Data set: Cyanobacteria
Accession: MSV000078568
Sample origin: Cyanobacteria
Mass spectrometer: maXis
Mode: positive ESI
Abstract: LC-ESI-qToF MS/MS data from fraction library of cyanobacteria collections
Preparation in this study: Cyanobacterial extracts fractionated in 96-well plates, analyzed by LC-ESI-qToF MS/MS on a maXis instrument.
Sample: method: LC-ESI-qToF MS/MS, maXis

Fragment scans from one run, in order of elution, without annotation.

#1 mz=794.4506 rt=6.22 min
msms <- data.frame(mass_to_charge = c(315.165, 367.249, 369.686, 513.214, 543.319, 566.312, 627.366, 653.397, 697.407, 701.001, 718.205, 722.408, 723.409, 724.421, 725.436, 727.280, 733.266, 766.451),
  abundance = c(108, 130, 116, 116, 108, 167, 165, 116, 232, 120, 136, 999, 441, 606, 269, 118, 108, 106))

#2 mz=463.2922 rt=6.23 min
msms <- data.frame(mass_to_charge = c(110.100, 130.044, 164.006, 198.100, 201.990, 226.049, 259.048, 301.992, 317.211, 355.028, 367.214, 373.238, 404.705, 406.734, 407.734, 412.700, 412.728, 424.986),
  abundance = c(526, 381, 389, 389, 351, 511, 351, 511, 358, 389, 450, 450, 465, 442, 381, 358, 351, 999))

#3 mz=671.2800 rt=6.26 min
msms <- data.frame(mass_to_charge = c(125.066, 131.086, 161.123, 354.185, 354.687, 412.733, 445.299, 505.309, 506.300, 506.332, 529.353, 589.374, 590.369, 591.407, 642.840, 669.296, 669.381, 669.439),
  abundance = c(139, 178, 162, 142, 142, 157, 154, 806, 299, 162, 178, 873, 783, 173, 191, 999, 157, 196))

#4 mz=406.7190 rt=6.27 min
msms <- data.frame(mass_to_charge = c(73.920, 137.099, 177.115, 193.093, 215.153, 266.146, 267.098, 280.140, 289.144, 311.298, 329.685, 333.185, 357.693, 366.166, 366.707, 369.698, 381.718, 404.728),
  abundance = c(495, 486, 486, 539, 678, 999, 626, 825, 843, 486, 565, 486, 773, 539, 652, 469, 547, 790))

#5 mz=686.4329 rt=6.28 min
msms <- data.frame(mass_to_charge = c(155.104, 175.146, 193.161, 199.148, 203.148, 221.149, 385.281, 453.329, 511.338, 549.375, 550.379, 571.360, 572.357, 609.296, 610.409, 631.383, 683.437, 684.436),
  abundance = c(24, 23, 28, 31, 24, 27, 23, 27, 60, 77, 31, 999, 49, 24, 48, 329, 145, 68))

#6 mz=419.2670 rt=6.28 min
msms <- data.frame(mass_to_charge = c(63.896, 123.084, 135.116, 203.143, 204.086, 224.183, 227.152, 236.237, 294.233, 301.298, 306.018, 353.197, 366.101, 383.069, 399.294, 410.169, 416.201, 416.722),
  abundance = c(615, 615, 999, 717, 641, 717, 576, 589, 705, 589, 576, 602, 602, 666, 833, 628, 653, 589))

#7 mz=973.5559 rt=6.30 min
msms <- data.frame(mass_to_charge = c(211.144, 220.086, 226.948, 276.228, 311.171, 343.258, 377.696, 406.729, 412.728, 439.271, 481.316, 515.896, 618.860, 668.395, 754.206, 807.280, 888.439, 934.499),
  abundance = c(494, 494, 516, 494, 505, 527, 615, 999, 516, 538, 516, 494, 549, 494, 593, 516, 625, 494))

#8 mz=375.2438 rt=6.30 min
msms <- data.frame(mass_to_charge = c(122.050, 170.861, 190.095, 209.110, 214.990, 227.080, 264.153, 265.160, 273.170, 282.171, 305.179, 313.197, 316.878, 317.172, 319.683, 352.729, 357.184, 359.184),
  abundance = c(999, 719, 841, 789, 771, 841, 894, 964, 841, 841, 824, 754, 912, 876, 789, 736, 806, 929))

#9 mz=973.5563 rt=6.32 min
msms <- data.frame(mass_to_charge = c(170.108, 201.092, 261.167, 316.156, 366.905, 542.333, 556.323, 704.261, 705.392, 729.412, 774.721, 856.972, 886.524, 916.149, 928.679, 929.563, 931.564, 952.491),
  abundance = c(542, 506, 578, 542, 867, 614, 542, 566, 518, 566, 482, 518, 711, 518, 482, 999, 663, 614))

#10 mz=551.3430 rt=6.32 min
msms <- data.frame(mass_to_charge = c(121.102, 133.104, 151.115, 157.104, 191.142, 243.117, 246.096, 247.165, 319.231, 348.232, 406.192, 426.223, 454.251, 454.336, 482.710, 489.912, 548.395, 549.351),
  abundance = c(925, 879, 805, 761, 715, 999, 745, 805, 745, 731, 850, 761, 790, 850, 895, 984, 805, 909))

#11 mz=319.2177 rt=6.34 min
msms <- data.frame(mass_to_charge = c(82.937, 107.088, 155.090, 212.900, 217.109, 220.175, 227.134, 233.152, 240.115, 261.167, 263.178, 273.158, 287.141, 297.688, 298.190, 303.234, 306.666, 317.204),
  abundance = c(486, 738, 585, 486, 531, 459, 450, 549, 522, 513, 504, 513, 675, 486, 657, 657, 450, 999))

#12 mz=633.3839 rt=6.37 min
msms <- data.frame(mass_to_charge = c(107.084, 201.174, 295.679, 412.728, 438.846, 512.696, 513.291, 513.355, 514.359, 515.363, 516.352, 518.408, 548.364, 573.376, 574.382, 630.282, 631.302, 631.367),
  abundance = c(42, 40, 40, 83, 42, 42, 41, 999, 405, 99, 52, 42, 97, 215, 43, 124, 43, 45))

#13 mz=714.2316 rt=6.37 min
msms <- data.frame(mass_to_charge = c(355.229, 375.243, 413.718, 417.225, 468.302, 529.317, 590.331, 591.331, 610.261, 634.316, 635.326, 652.242, 653.245, 654.245, 655.263, 656.251, 670.250, 671.249),
  abundance = c(262, 201, 186, 216, 210, 192, 277, 201, 195, 390, 213, 999, 244, 710, 268, 207, 189, 204))

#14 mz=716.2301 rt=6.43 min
msms <- data.frame(mass_to_charge = c(258.094, 355.223, 427.117, 453.230, 572.317, 590.334, 591.337, 634.321, 635.322, 636.328, 652.246, 653.249, 654.240, 670.254, 672.252, 695.236, 714.246, 714.312),
  abundance = c(242, 166, 153, 148, 163, 515, 155, 293, 273, 204, 706, 395, 917, 166, 357, 161, 999, 148))

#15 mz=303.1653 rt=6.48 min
msms <- data.frame(mass_to_charge = c(109.097, 177.096, 190.093, 195.103, 196.097, 199.103, 213.127, 223.114, 224.123, 231.129, 233.136, 255.145, 264.159, 273.161, 274.161, 282.166, 291.152, 293.166),
  abundance = c(70, 66, 124, 65, 66, 115, 72, 66, 112, 99, 65, 125, 296, 999, 120, 107, 73, 67))

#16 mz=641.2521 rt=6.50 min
msms <- data.frame(mass_to_charge = c(49.900, 109.064, 139.075, 149.137, 193.176, 217.160, 404.281, 413.230, 481.342, 485.986, 534.045, 561.337, 562.345, 563.342, 565.339, 619.395, 639.410, 639.673),
  abundance = c(62, 96, 57, 57, 55, 67, 55, 53, 55, 53, 59, 999, 268, 142, 58, 55, 202, 53))

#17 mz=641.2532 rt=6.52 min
msms <- data.frame(mass_to_charge = c(151.110, 160.144, 195.092, 263.197, 310.140, 395.176, 527.552, 557.309, 558.341, 559.279, 561.338, 561.842, 562.345, 563.350, 592.470, 638.408, 639.239, 639.400),
  abundance = c(76, 84, 71, 68, 68, 70, 80, 68, 68, 85, 999, 71, 399, 70, 70, 76, 93, 188))

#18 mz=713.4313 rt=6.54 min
msms <- data.frame(mass_to_charge = c(173.129, 193.087, 207.149, 259.167, 291.199, 371.867, 549.359, 590.353, 600.368, 601.179, 601.371, 611.268, 652.242, 658.522, 672.245, 691.647, 692.404, 711.383),
  abundance = c(307, 295, 384, 340, 340, 307, 307, 461, 999, 327, 628, 461, 320, 301, 320, 307, 327, 378))

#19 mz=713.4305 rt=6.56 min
msms <- data.frame(mass_to_charge = c(175.149, 234.108, 276.156, 352.921, 373.354, 397.098, 490.249, 503.303, 530.107, 565.051, 567.922, 600.359, 601.367, 602.381, 611.267, 613.386, 653.278, 665.806),
  abundance = c(111, 244, 131, 120, 118, 118, 142, 163, 113, 150, 115, 999, 348, 261, 165, 118, 198, 124))

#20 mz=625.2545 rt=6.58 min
msms <- data.frame(mass_to_charge = c(107.086, 163.143, 213.167, 221.158, 351.176, 409.154, 415.268, 425.375, 456.209, 543.330, 545.346, 546.344, 547.367, 548.361, 569.278, 581.112, 623.257, 623.378),
  abundance = c(151, 151, 149, 263, 133, 141, 130, 138, 146, 186, 999, 343, 587, 229, 165, 128, 173, 130))

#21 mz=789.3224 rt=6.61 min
msms <- data.frame(mass_to_charge = c(311.195, 347.193, 352.053, 399.207, 449.251, 471.347, 489.556, 604.253, 606.265, 627.800, 676.260, 677.265, 678.254, 679.246, 722.407, 786.509, 787.428, 787.502),
  abundance = c(203, 321, 237, 291, 195, 203, 214, 211, 218, 199, 597, 341, 999, 272, 283, 452, 287, 394))

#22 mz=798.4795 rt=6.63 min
msms <- data.frame(mass_to_charge = c(184.135, 192.135, 194.118, 212.124, 292.158, 325.214, 362.229, 380.243, 477.286, 543.315, 629.388, 687.430, 724.428, 726.438, 727.434, 794.344, 795.466, 796.482),
  abundance = c(180, 147, 201, 217, 145, 207, 162, 172, 201, 172, 160, 135, 305, 442, 203, 180, 182, 999))

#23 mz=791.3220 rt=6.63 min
msms <- data.frame(mass_to_charge = c(215.087, 220.033, 234.109, 307.154, 347.201, 352.048, 367.283, 596.314, 662.287, 676.255, 677.257, 678.250, 679.267, 680.257, 767.365, 788.514, 789.343, 789.500),
  abundance = c(50, 50, 91, 52, 70, 110, 49, 69, 48, 225, 75, 357, 187, 58, 49, 53, 999, 55))

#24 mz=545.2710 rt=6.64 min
msms <- data.frame(mass_to_charge = c(111.100, 135.047, 136.038, 140.070, 182.117, 227.131, 243.096, 243.136, 245.129, 264.147, 281.149, 306.255, 325.216, 379.738, 444.224, 485.298, 510.315, 543.332),
  abundance = c(545, 568, 568, 784, 647, 590, 579, 568, 545, 670, 602, 545, 545, 693, 556, 602, 579, 999))

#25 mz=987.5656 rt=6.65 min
msms <- data.frame(mass_to_charge = c(177.125, 226.957, 365.143, 395.272, 398.285, 552.789, 563.347, 573.389, 609.018, 643.279, 645.271, 645.345, 646.285, 671.869, 780.399, 905.547, 943.575, 970.605),
  abundance = c(253, 199, 199, 208, 199, 212, 673, 230, 217, 353, 999, 199, 597, 212, 217, 203, 289, 199))

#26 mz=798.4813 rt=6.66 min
msms <- data.frame(mass_to_charge = c(155.112, 307.210, 494.323, 518.385, 543.323, 579.314, 645.268, 684.234, 699.416, 724.414, 725.436, 726.439, 727.443, 770.503, 794.448, 795.463, 796.481, 796.651),
  abundance = c(145, 188, 139, 139, 238, 139, 163, 150, 163, 455, 212, 662, 434, 145, 155, 279, 999, 139))

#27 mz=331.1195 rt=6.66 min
msms <- data.frame(mass_to_charge = c(180.088, 191.079, 196.098, 198.100, 202.097, 203.094, 205.111, 211.097, 222.128, 223.113, 228.143, 232.125, 238.125, 245.128, 287.085, 290.165, 295.121, 299.162),
  abundance = c(84, 116, 92, 77, 118, 115, 75, 183, 84, 111, 73, 168, 92, 420, 90, 999, 79, 113))

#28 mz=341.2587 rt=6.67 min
msms <- data.frame(mass_to_charge = c(114.063, 167.112, 182.102, 210.079, 215.124, 221.118, 236.115, 237.138, 263.103, 264.165, 273.165, 274.184, 282.177, 283.180, 290.160, 323.130, 330.122, 339.073),
  abundance = c(342, 349, 355, 335, 362, 376, 335, 376, 369, 342, 369, 342, 999, 469, 389, 362, 382, 349))

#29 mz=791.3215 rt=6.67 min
msms <- data.frame(mass_to_charge = c(234.110, 293.181, 312.202, 330.150, 350.222, 447.291, 466.304, 675.448, 676.258, 677.265, 678.256, 679.262, 689.301, 722.407, 787.499, 788.517, 789.336, 789.521),
  abundance = c(151, 137, 161, 129, 143, 127, 186, 143, 365, 262, 660, 244, 149, 125, 125, 472, 999, 533))

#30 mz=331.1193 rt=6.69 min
msms <- data.frame(mass_to_charge = c(164.075, 189.084, 191.077, 198.089, 202.093, 204.093, 223.046, 223.116, 232.125, 245.130, 246.129, 247.126, 254.138, 281.158, 288.092, 290.164, 296.089, 299.161),
  abundance = c(97, 79, 62, 104, 120, 99, 66, 240, 124, 212, 84, 79, 94, 181, 79, 999, 114, 81))

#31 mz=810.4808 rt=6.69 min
msms <- data.frame(mass_to_charge = c(193.082, 249.150, 310.165, 323.159, 500.311, 502.278, 502.816, 517.330, 535.191, 615.345, 712.446, 713.435, 724.423, 738.432, 739.432, 740.197, 782.516, 808.476),
  abundance = c(218, 249, 231, 205, 214, 240, 218, 218, 231, 240, 266, 401, 484, 999, 436, 227, 275, 942))

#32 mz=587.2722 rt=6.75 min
msms <- data.frame(mass_to_charge = c(147.116, 151.112, 163.110, 181.117, 249.180, 301.217, 399.157, 401.152, 529.349, 530.357, 551.276, 553.270, 554.272, 569.282, 571.283, 572.279, 584.409, 585.275),
  abundance = c(172, 185, 234, 141, 160, 156, 185, 259, 999, 200, 202, 157, 141, 371, 288, 273, 173, 207))

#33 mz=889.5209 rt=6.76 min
msms <- data.frame(mass_to_charge = c(210.150, 270.318, 323.162, 366.208, 398.313, 468.323, 527.352, 529.460, 580.455, 605.295, 662.318, 751.445, 752.437, 767.425, 768.438, 813.258, 816.510, 851.923),
  abundance = c(374, 582, 388, 439, 388, 503, 999, 388, 374, 374, 424, 532, 503, 791, 503, 410, 496, 381))

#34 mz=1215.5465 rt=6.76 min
msms <- data.frame(mass_to_charge = c(529.341, 529.378, 547.357, 548.372, 563.366, 609.266, 611.272, 613.286, 625.280, 627.287, 628.288, 629.182, 629.284, 630.289, 631.294, 643.257, 645.274, 646.280),
  abundance = c(48, 45, 217, 67, 41, 89, 176, 41, 41, 999, 337, 42, 957, 364, 122, 44, 41, 51))

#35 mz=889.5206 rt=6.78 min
msms <- data.frame(mass_to_charge = c(413.242, 515.289, 527.347, 547.393, 609.268, 611.268, 621.319, 624.434, 676.391, 751.436, 767.438, 768.444, 814.511, 815.497, 847.224, 886.488, 887.427, 887.569),
  abundance = c(302, 439, 510, 291, 296, 318, 329, 516, 318, 307, 999, 302, 500, 500, 329, 329, 335, 417))

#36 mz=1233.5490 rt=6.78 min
msms <- data.frame(mass_to_charge = c(319.228, 547.362, 548.352, 563.354, 564.355, 610.288, 611.277, 612.274, 625.262, 627.282, 628.285, 629.282, 630.283, 643.282, 644.283, 645.278, 646.282, 647.273),
  abundance = c(42, 51, 34, 54, 33, 71, 54, 55, 35, 604, 141, 587, 172, 609, 276, 999, 398, 70))

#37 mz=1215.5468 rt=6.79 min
msms <- data.frame(mass_to_charge = c(199.166, 216.066, 545.334, 547.358, 594.367, 600.342, 609.277, 610.269, 611.265, 625.273, 627.288, 628.293, 629.283, 630.287, 631.283, 633.373, 643.279, 646.296),
  abundance = c(60, 52, 61, 103, 64, 71, 126, 64, 135, 93, 999, 197, 936, 317, 136, 68, 67, 68))

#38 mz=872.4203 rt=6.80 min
msms <- data.frame(mass_to_charge = c(156.078, 192.107, 288.908, 401.281, 490.320, 512.307, 563.356, 565.856, 572.333, 630.274, 632.351, 692.382, 693.377, 752.399, 753.395, 812.420, 813.422, 869.562),
  abundance = c(269, 278, 250, 289, 230, 309, 246, 254, 999, 226, 464, 397, 345, 424, 234, 321, 325, 269))

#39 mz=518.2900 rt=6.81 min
msms <- data.frame(mass_to_charge = c(201.109, 207.117, 211.101, 215.078, 227.041, 253.089, 256.164, 268.793, 380.832, 392.235, 408.719, 418.332, 430.134, 498.496, 500.287, 501.296, 502.283, 502.339),
  abundance = c(577, 422, 422, 405, 482, 526, 448, 405, 414, 474, 663, 448, 465, 456, 999, 612, 577, 508))

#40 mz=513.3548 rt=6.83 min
msms <- data.frame(mass_to_charge = c(49.928, 149.113, 163.069, 184.095, 220.128, 242.088, 263.149, 294.110, 374.235, 383.213, 416.310, 417.312, 441.083, 487.361, 491.288, 492.325, 499.234, 511.340),
  abundance = c(532, 350, 437, 372, 328, 394, 452, 328, 335, 357, 999, 437, 350, 496, 335, 394, 386, 766))

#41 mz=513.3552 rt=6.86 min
msms <- data.frame(mass_to_charge = c(161.059, 188.100, 201.078, 221.153, 249.181, 265.284, 282.168, 319.201, 320.228, 331.132, 363.133, 401.177, 410.270, 416.314, 418.316, 457.770, 469.370, 479.179),
  abundance = c(296, 348, 401, 302, 283, 283, 289, 473, 289, 342, 283, 329, 381, 999, 309, 388, 302, 289))

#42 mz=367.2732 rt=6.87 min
msms <- data.frame(mass_to_charge = c(117.073, 121.102, 130.074, 133.104, 188.089, 192.112, 193.087, 202.090, 210.098, 223.111, 259.111, 283.168, 287.080, 290.164, 294.240, 296.984, 299.166, 330.128),
  abundance = c(289, 331, 361, 295, 343, 337, 307, 337, 307, 355, 391, 614, 295, 361, 343, 343, 319, 999))

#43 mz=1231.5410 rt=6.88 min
msms <- data.frame(mass_to_charge = c(529.345, 540.832, 563.353, 564.368, 609.276, 610.279, 611.278, 612.273, 627.285, 628.290, 629.287, 630.281, 631.293, 643.278, 644.283, 645.283, 646.289, 646.342),
  abundance = c(203, 113, 149, 135, 411, 113, 172, 126, 427, 273, 328, 131, 109, 999, 296, 809, 169, 117))

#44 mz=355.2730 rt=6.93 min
msms <- data.frame(mass_to_charge = c(103.073, 121.067, 213.083, 218.104, 221.121, 231.111, 273.159, 274.168, 278.134, 289.087, 304.158, 305.176, 312.103, 320.260, 323.134, 323.234, 324.229, 332.125),
  abundance = c(680, 707, 999, 707, 638, 707, 957, 763, 721, 749, 694, 749, 777, 666, 666, 652, 652, 721))

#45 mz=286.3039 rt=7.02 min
msms <- data.frame(mass_to_charge = c(62.893, 109.097, 170.900, 174.820, 177.128, 220.930, 233.072, 255.169, 269.132, 270.218, 272.102, 277.308, 284.295, 284.330),
  abundance = c(161, 188, 157, 188, 229, 157, 166, 224, 170, 206, 166, 175, 161, 999))

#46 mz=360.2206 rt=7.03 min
msms <- data.frame(mass_to_charge = c(129.082, 139.019, 190.092, 191.093, 197.031, 204.083, 225.078, 232.165, 237.100, 253.729, 266.260, 272.151, 273.150, 282.168, 299.176, 318.076, 331.726, 358.204),
  abundance = c(662, 594, 824, 999, 648, 675, 797, 621, 769, 621, 729, 702, 662, 594, 769, 702, 594, 607))

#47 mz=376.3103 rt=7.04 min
msms <- data.frame(mass_to_charge = c(105.069, 114.947, 119.083, 147.117, 171.927, 190.131, 202.106, 235.143, 246.134, 264.153, 273.156, 277.132, 294.076, 330.737, 333.120, 339.324, 358.340, 374.247),
  abundance = c(563, 517, 563, 701, 632, 563, 563, 505, 540, 861, 999, 723, 574, 551, 597, 586, 528, 632))

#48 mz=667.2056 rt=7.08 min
msms <- data.frame(mass_to_charge = c(171.121, 242.163, 247.049, 399.148, 400.166, 401.157, 402.145, 529.351, 530.353, 609.274, 611.279, 633.190, 634.213, 635.204, 649.209, 651.200, 651.215, 663.472),
  abundance = c(165, 141, 166, 205, 145, 172, 145, 999, 245, 292, 169, 252, 152, 163, 157, 255, 190, 132))

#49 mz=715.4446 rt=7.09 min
msms <- data.frame(mass_to_charge = c(137.120, 148.125, 179.070, 222.155, 277.162, 292.822, 311.255, 355.286, 378.335, 564.363, 602.377, 603.381, 604.391, 638.322, 644.288, 645.279, 676.355, 698.138),
  abundance = c(192, 196, 192, 219, 188, 211, 331, 292, 192, 208, 999, 354, 246, 215, 227, 269, 196, 219))

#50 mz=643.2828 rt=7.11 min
msms <- data.frame(mass_to_charge = c(163.114, 181.123, 291.090, 339.231, 399.152, 401.148, 529.359, 561.341, 561.376, 562.379, 563.356, 564.353, 627.290, 628.285, 629.284, 640.451, 641.111, 641.302),
  abundance = c(27, 24, 22, 23, 31, 76, 26, 54, 68, 28, 122, 56, 62, 29, 41, 22, 22, 999))

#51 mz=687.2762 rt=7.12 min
msms <- data.frame(mass_to_charge = c(193.120, 215.142, 299.201, 429.259, 487.298, 488.306, 511.179, 527.359, 542.394, 545.345, 546.348, 548.366, 569.807, 605.368, 606.366, 607.370, 625.263, 685.290),
  abundance = c(54, 49, 56, 56, 72, 90, 44, 57, 46, 502, 240, 47, 44, 975, 492, 200, 67, 999))

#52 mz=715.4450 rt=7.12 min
msms <- data.frame(mass_to_charge = c(143.087, 234.106, 262.217, 288.123, 337.241, 350.103, 354.320, 364.196, 376.217, 391.711, 428.089, 462.313, 507.370, 542.547, 602.373, 603.378, 645.297, 713.424),
  abundance = c(78, 165, 71, 75, 91, 69, 69, 73, 75, 75, 72, 86, 75, 73, 999, 348, 78, 124))

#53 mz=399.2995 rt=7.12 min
msms <- data.frame(mass_to_charge = c(92.055, 107.086, 119.083, 210.104, 211.147, 217.100, 221.032, 264.157, 271.118, 272.152, 315.127, 324.653, 345.297, 355.104, 356.219, 376.151, 377.213, 380.301),
  abundance = c(929, 999, 963, 841, 841, 859, 929, 911, 963, 823, 947, 859, 806, 963, 876, 841, 963, 806))

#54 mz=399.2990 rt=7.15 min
msms <- data.frame(mass_to_charge = c(142.063, 147.115, 151.113, 185.101, 199.152, 201.095, 205.154, 221.903, 245.152, 251.099, 261.154, 287.178, 288.302, 288.918, 323.123, 368.115, 381.357, 397.376),
  abundance = c(616, 725, 671, 616, 711, 848, 657, 739, 835, 807, 616, 657, 684, 629, 698, 848, 999, 752))

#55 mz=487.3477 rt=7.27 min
msms <- data.frame(mass_to_charge = c(159.116, 168.089, 170.997, 235.143, 288.921, 314.823, 348.808, 357.124, 381.322, 383.197, 407.276, 454.310, 455.975, 458.119, 465.227, 474.294, 484.253, 485.265),
  abundance = c(741, 758, 758, 774, 854, 774, 822, 854, 822, 758, 854, 758, 758, 967, 790, 774, 999, 758))

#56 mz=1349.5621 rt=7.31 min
msms <- data.frame(mass_to_charge = c(605.363, 606.368, 682.331, 682.514, 685.292, 685.388, 686.294, 687.165, 687.290, 688.293, 689.292, 691.302),
  abundance = c(108, 26, 10, 10, 998, 30, 353, 11, 999, 352, 139, 11))

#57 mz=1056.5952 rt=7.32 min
msms <- data.frame(mass_to_charge = c(227.145, 317.172, 429.246, 548.361, 553.293, 605.364, 606.362, 607.373, 608.359, 612.277, 685.290, 686.292, 687.289, 688.292, 689.290, 691.290, 817.223, 918.499),
  abundance = c(46, 46, 49, 46, 46, 431, 129, 90, 65, 65, 868, 348, 999, 390, 138, 73, 50, 51))

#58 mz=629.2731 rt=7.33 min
msms <- data.frame(mass_to_charge = c(103.057, 181.123, 262.176, 308.218, 315.095, 349.128, 375.302, 388.246, 392.304, 529.344, 547.355, 569.284, 600.935, 625.264, 626.423, 627.283, 627.377, 627.436),
  abundance = c(113, 129, 173, 115, 113, 125, 117, 211, 165, 121, 285, 163, 117, 115, 119, 999, 163, 155))

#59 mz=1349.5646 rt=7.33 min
msms <- data.frame(mass_to_charge = c(224.218, 243.161, 438.312, 493.717, 496.236, 577.337, 605.368, 606.181, 606.365, 685.291, 686.293, 687.136, 687.287, 688.296, 689.284, 689.394, 690.280, 1168.060),
  abundance = c(41, 51, 36, 35, 36, 33, 71, 35, 105, 977, 381, 44, 999, 296, 55, 35, 39, 34))

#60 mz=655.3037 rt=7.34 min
msms <- data.frame(mass_to_charge = c(105.067, 125.017, 273.154, 341.211, 348.276, 369.288, 455.664, 497.332, 574.814, 575.187, 575.389, 576.396, 577.396, 602.463, 643.844, 653.310, 653.360, 655.313),
  abundance = c(75, 74, 67, 61, 71, 101, 65, 67, 65, 69, 999, 532, 103, 65, 79, 62, 65, 511))
